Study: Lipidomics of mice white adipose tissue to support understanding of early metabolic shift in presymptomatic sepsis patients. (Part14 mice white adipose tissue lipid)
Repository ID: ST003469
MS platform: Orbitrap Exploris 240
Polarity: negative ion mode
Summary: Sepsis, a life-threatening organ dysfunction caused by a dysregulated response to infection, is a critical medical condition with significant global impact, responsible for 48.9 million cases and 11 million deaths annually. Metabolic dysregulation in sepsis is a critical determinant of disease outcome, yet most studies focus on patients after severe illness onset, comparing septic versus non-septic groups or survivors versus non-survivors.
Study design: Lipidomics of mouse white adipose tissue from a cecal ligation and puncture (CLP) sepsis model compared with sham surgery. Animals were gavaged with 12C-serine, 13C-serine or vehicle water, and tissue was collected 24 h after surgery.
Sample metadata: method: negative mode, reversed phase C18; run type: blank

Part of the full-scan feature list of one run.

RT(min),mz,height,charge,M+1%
12.45,635.760,3.0e4,-,-
12.45,254.924,2.7e4,-,-
12.46,722.795,3.4e4,-,-
12.46,253.773,3.1e4,-,-
12.46,281.854,2.4e4,-,-
12.47,251.787,2.9e4,-,-
12.47,203.060,2.5e4,-,-
12.48,566.774,2.8e4,-,-
12.48,576.175,2.7e4,-,-
12.48,705.753,2.4e4,-,-
12.49,280.825,2.6e4,-,-
12.49,204.957,2.5e4,-,-
12.49,328.881,2.5e4,-,-
12.49,280.905,2.3e4,-,-
12.49,417.077,2.2e4,-,-
12.51,262.857,2.9e4,-,-
12.51,227.932,2.3e4,-,-
12.51,212.929,2.3e4,-,-
12.52,634.760,3.4e4,-,-
12.52,223.848,2.8e4,-,-
12.54,573.789,3.6e4,-,-
12.54,211.949,2.5e4,-,-
12.55,203.978,3.4e4,-,-
12.55,201.822,2.3e4,-,-
12.56,213.870,3.6e4,-,-
12.56,277.821,2.6e4,-,-
12.56,250.981,2.4e4,-,-
12.57,250.145,2.5e4,-,-
12.58,582.818,2.7e4,-,-
12.58,693.791,2.2e4,-,-
12.59,504.864,2.5e4,-,-
12.59,236.759,2.3e4,-,-
12.59,299.919,2.2e4,-,-
12.60,506.132,2.7e4,-,-
12.60,298.156,2.3e4,-,-
12.61,275.879,2.2e4,-,-
12.62,362.941,3.5e4,-,-
12.62,291.884,3.5e4,-,-
12.62,222.985,3.2e4,-,-
12.62,628.806,2.8e4,-,-
12.62,582.881,2.3e4,-,-
12.63,281.950,3.1e4,-,-
12.63,514.833,2.9e4,-,-
12.63,530.866,2.2e4,-,-
12.65,644.786,2.8e4,-,-
12.65,492.831,2.7e4,-,-
12.65,631.818,2.4e4,-,-
12.65,331.979,2.2e4,-,-
12.66,306.859,2.3e4,-,-
12.66,588.820,2.2e4,-,-
12.66,222.028,2.2e4,-,-
12.68,210.884,2.7e4,-,-
12.68,546.182,2.2e4,-,-
12.68,276.896,2.2e4,-,-
12.69,234.912,2.8e4,-,-
12.70,712.774,2.7e4,-,-
12.71,304.903,2.5e4,-,-
12.71,517.834,2.3e4,-,-
12.72,229.881,2.2e4,-,-
12.73,696.794,2.4e4,-,-
12.73,544.184,2.2e4,-,-
12.74,458.861,2.8e4,-,-
12.76,436.877,3.3e4,-,-
12.76,243.947,2.3e4,-,-
12.76,238.873,2.3e4,-,-
12.77,589.833,2.2e4,-,-
12.78,255.770,3.4e4,-,-
12.78,774.808,3.0e4,-,-
12.78,565.281,2.2e4,-,-
12.79,244.849,2.3e4,-,-
12.80,603.810,2.9e4,-,-
12.80,686.774,2.7e4,-,-
12.80,621.789,2.6e4,-,-
12.81,359.871,3.3e4,-,-
12.81,241.883,2.6e4,-,-
12.82,632.817,4.0e4,-,-
12.82,450.845,3.0e4,-,-
12.82,281.854,2.4e4,-,-
12.82,208.837,2.4e4,-,-
12.82,201.822,2.2e4,-,-
12.83,204.957,3.0e4,-,-
12.83,508.817,2.6e4,-,-
12.83,250.981,2.4e4,-,-
12.84,748.744,2.4e4,-,-
12.84,479.801,2.2e4,-,-
12.86,229.882,2.6e4,-,-
12.86,361.889,2.5e4,-,-
12.87,551.800,3.0e4,-,-
12.88,706.758,3.2e4,-,-
12.88,221.850,3.1e4,-,-
12.88,319.889,3.1e4,-,-
12.88,262.857,2.9e4,-,-
12.88,329.085,2.8e4,-,-
12.88,223.848,2.5e4,-,-
12.88,298.156,2.4e4,-,-
12.88,566.146,2.4e4,-,-
12.88,790.783,2.4e4,-,-
12.89,272.959,3.0e4,-,-
12.89,563.833,2.8e4,-,-
12.89,238.932,2.3e4,-,-
12.89,221.852,2.2e4,-,-
12.91,326.904,3.8e4,-,-
12.91,644.789,3.4e4,-,-
12.91,631.818,3.1e4,-,-
12.91,343.894,2.9e4,-,-
12.91,716.777,2.3e4,-,-
12.92,712.772,2.7e4,-,-
12.92,206.966,2.6e4,-,-
12.93,628.806,2.5e4,-,-
12.94,277.821,2.8e4,-,-
12.94,609.827,2.4e4,-,-
12.97,254.924,2.7e4,-,-
12.98,462.879,2.5e4,-,-
12.99,238.858,2.6e4,-,-
12.99,214.783,2.3e4,-,-
13.00,361.889,3.4e4,-,-
13.00,223.899,2.4e4,-,-
13.00,281.854,2.3e4,-,-
13.01,556.816,2.3e4,-,-
13.02,680.756,2.9e4,-,-
13.02,234.912,2.3e4,-,-
13.02,635.760,2.2e4,-,-
13.04,323.900,3.4e4,-,-
13.04,254.917,2.5e4,-,-
13.04,530.867,2.4e4,-,-
13.05,589.833,3.4e4,-,-
13.05,202.940,2.8e4,-,-
13.05,443.831,2.4e4,-,-
13.05,244.850,2.3e4,-,-
13.06,272.959,2.3e4,-,-
13.06,328.880,2.2e4,-,-
13.07,320.875,3.3e4,-,-
13.07,280.825,2.6e4,-,-
13.07,688.264,2.6e4,-,-
13.07,423.843,2.6e4,-,-
13.09,331.979,3.0e4,-,-
13.10,250.145,2.6e4,-,-
13.10,227.932,2.6e4,-,-
13.10,356.911,2.2e4,-,-
13.11,281.950,4.1e4,-,-
13.11,690.261,2.2e4,-,-
13.12,327.180,2.8e4,-,-
13.12,298.156,2.8e4,-,-
13.12,262.857,2.7e4,-,-
13.12,554.213,2.6e4,-,-
13.13,560.886,3.0e4,-,-
13.13,411.881,2.6e4,-,-
13.13,622.857,2.3e4,-,-
13.13,525.866,2.3e4,-,-
13.15,278.828,4.5e4,-,-
13.15,465.248,2.6e4,-,-
13.15,229.881,2.2e4,-,-
13.16,354.913,3.4e4,-,-
13.16,329.086,3.3e4,-,-
13.16,634.822,3.1e4,-,-
13.17,566.145,4.5e4,-,-
13.17,227.796,4.2e4,-,-
13.17,447.106,4.0e4,-,-
13.18,305.215,3.8e4,-,-
13.18,517.112,3.5e4,-,-
13.18,535.289,2.5e4,-,-
13.20,500.140,5.4e4,-,-
13.20,265.886,5.1e4,-,-
13.20,1218.103,4.4e4,-,-
13.20,305.900,3.5e4,-,-
13.20,303.913,3.3e4,-,-
13.20,266.968,2.7e4,-,-
13.21,564.148,5.5e4,-,-
13.21,309.174,4.6e4,-,-
13.21,299.905,4.1e4,-,-
13.21,203.060,3.4e4,-,-
13.21,331.979,2.7e4,-,-
13.21,455.141,2.7e4,-,-
13.21,252.916,2.5e4,-,-
13.22,457.879,4.5e4,-,-
13.22,730.310,4.2e4,-,-
13.22,274.960,3.9e4,-,-
13.22,1117.263,3.5e4,-,-
13.22,234.912,3.1e4,-,-
13.22,473.851,2.9e4,-,-
13.23,427.858,5.3e4,-,-
13.23,203.844,3.4e4,-,-
13.23,236.929,3.1e4,-,-
13.23,258.916,2.6e4,-,-
13.23,497.106,2.5e4,-,-
13.24,340.203,4.9e4,-,-
13.24,569.845,4.4e4,-,-
13.24,586.819,2.3e4,-,-
13.25,466.161,3.8e4,-,-
13.25,305.927,3.2e4,-,-
13.26,629.201,4.8e4,-,-
13.26,316.887,4.3e4,-,-
13.26,379.935,3.2e4,-,-
13.27,271.007,4.1e4,-,-
13.27,284.898,3.2e4,-,-
13.28,607.198,5.0e4,-,-
13.28,454.134,4.7e4,-,-
13.28,222.811,4.5e4,-,-
13.28,575.179,4.1e4,-,-
13.29,417.078,5.5e4,-,-
